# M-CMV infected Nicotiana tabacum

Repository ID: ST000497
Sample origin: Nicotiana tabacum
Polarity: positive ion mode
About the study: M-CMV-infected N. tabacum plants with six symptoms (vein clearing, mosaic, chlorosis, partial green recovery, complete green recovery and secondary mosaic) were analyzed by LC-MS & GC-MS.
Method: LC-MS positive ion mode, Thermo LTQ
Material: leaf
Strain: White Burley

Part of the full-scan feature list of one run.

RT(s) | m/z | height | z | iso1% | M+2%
376 | 807.6 | 1.9e4 | - | - | -
376 | 855.4 | 1.7e4 | - | - | -
376 | 788.6 | 1.7e4 | - | - | -
376 | 774.8 | 1.3e4 | - | - | -
376 | 844.0 | 1.3e4 | - | - | -
376 | 916.6 | 1.3e4 | - | - | -
376 | 992.0 | 1.2e4 | - | - | -
377 | 881.3 | 6.3e4 | 1 | 37 | -
377 | 953.8 | 3.8e4 | 1 | 68 | -
377 | 948.6 | 3.4e4 | 1 | 55 | -
377 | 784.4 | 3.4e4 | - | - | -
377 | 637.6 | 3.1e4 | - | - | -
377 | 885.2 | 3.0e4 | - | - | -
377 | 141.1 | 2.7e4 | - | - | -
377 | 653.7 | 2.4e4 | - | - | -
377 | 864.3 | 2.2e4 | - | - | -
377 | 862.2 | 2.0e4 | - | - | -
377 | 840.6 | 1.8e4 | 1 | 77 | -
377 | 538.2 | 1.7e4 | - | - | -
377 | 965.8 | 3.9e4 | 1 | 64 | -
377 | 960.5 | 2.8e4 | 1 | 74 | -
377 | 484.4 | 1.9e4 | - | - | -
377 | 312.5 | 1.3e4 | - | - | -
377 | 385.5 | 1.2e4 | - | - | -
378 | 483.7 | 1.6e4 | - | - | -
378 | 947.8 | 1.3e4 | - | - | -
378 | 617.2 | 1.3e4 | - | - | -
378 | 599.0 | 1.8e4 | - | - | -
378 | 931.2 | 1.7e4 | - | - | -
378 | 601.2 | 1.4e4 | 1 | 58 | -
378 | 377.2 | 1.2e4 | - | - | -
379 | 200.9 | 5.8e4 | - | - | -
379 | 212.2 | 2.4e4 | - | - | -
379 | 375.6 | 2.0e4 | - | - | -
379 | 617.9 | 1.4e4 | - | - | -
379 | 220.1 | 1.8e4 | - | - | -
379 | 288.2 | 1.5e4 | - | - | -
379 | 906.5 | 1.3e4 | - | - | -
379 | 139.1 | 2.8e4 | - | - | -
379 | 348.2 | 1.9e4 | - | - | -
379 | 232.0 | 1.5e4 | - | - | -
379 | 239.1 | 1.2e4 | - | - | -
380 | 204.1 | 5.5e4 | - | - | -
380 | 200.1 | 4.2e4 | - | - | -
380 | 376.2 | 3.1e4 | - | - | -
380 | 219.9 | 1.6e4 | - | - | -
380 | 359.3 | 1.5e4 | - | - | -
380 | 297.2 | 1.4e4 | - | - | -
380 | 218.9 | 1.3e4 | - | - | -
380 | 202.0 | 3.3e4 | - | - | -
380 | 233.0 | 1.5e4 | - | - | -
380 | 286.2 | 1.4e4 | - | - | -
380 | 331.2 | 1.3e4 | - | - | -
381 | 203.1 | 3.6e4 | - | - | -
381 | 105.1 | 3.5e4 | - | - | -
381 | 80.2 | 1.4e4 | - | - | -
381 | 207.1 | 1.9e4 | - | - | -
381 | 411.1 | 1.2e4 | - | - | -
382 | 165.0 | 3.2e4 | - | - | -
382 | 98.9 | 2.4e4 | - | - | -
382 | 297.9 | 1.6e4 | - | - | -
383 | 196.9 | 6.5e4 | - | - | -
383 | 324.3 | 1.8e4 | - | - | -
384 | 295.1 | 4.8e4 | - | - | -
384 | 305.1 | 3.0e4 | - | - | -
384 | 189.1 | 1.4e4 | - | - | -
384 | 302.3 | 1.2e4 | - | - | -
384 | 94.1 | 3.2e4 | - | - | -
386 | 310.0 | 1.3e4 | - | - | -
386 | 231.2 | 1.3e4 | - | - | -
386 | 309.0 | 1.3e4 | - | - | -
386 | 295.9 | 3.4e4 | - | - | -
386 | 194.0 | 3.0e4 | - | - | -
386 | 193.2 | 1.6e4 | - | - | -
386 | 246.0 | 1.4e4 | - | - | -
386 | 258.1 | 1.2e4 | - | - | -
387 | 237.1 | 1.2e4 | - | - | -
387 | 299.1 | 1.1e4 | - | - | -
387 | 218.1 | 1.9e4 | - | - | -
387 | 222.1 | 1.3e4 | - | - | -
387 | 256.1 | 1.2e4 | - | - | -
387 | 188.0 | 2.4e4 | - | - | -
388 | 82.8 | 3.6e4 | - | - | -
388 | 213.0 | 2.8e4 | - | - | -
388 | 244.1 | 1.1e4 | - | - | -
389 | 115.3 | 4.1e4 | - | - | -
389 | 239.1 | 1.2e4 | - | - | -
394 | 82.3 | 1.2e4 | - | - | -
395 | 278.5 | 3.7e4 | - | - | -
395 | 105.2 | 3.1e4 | - | - | -
397 | 239.1 | 1.1e4 | - | - | -
399 | 209.2 | 1.9e4 | - | - | -
399 | 211.0 | 1.5e4 | - | - | -
404 | 95.5 | 3.8e4 | - | - | -
407 | 303.5 | 1.9e4 | - | - | -
409 | 209.9 | 5.9e4 | - | - | -
414 | 295.0 | 1.4e4 | - | - | -
422 | 236.0 | 2.0e4 | - | - | -
431 | 303.6 | 1.3e4 | - | - | -
432 | 295.3 | 2.5e4 | - | - | -
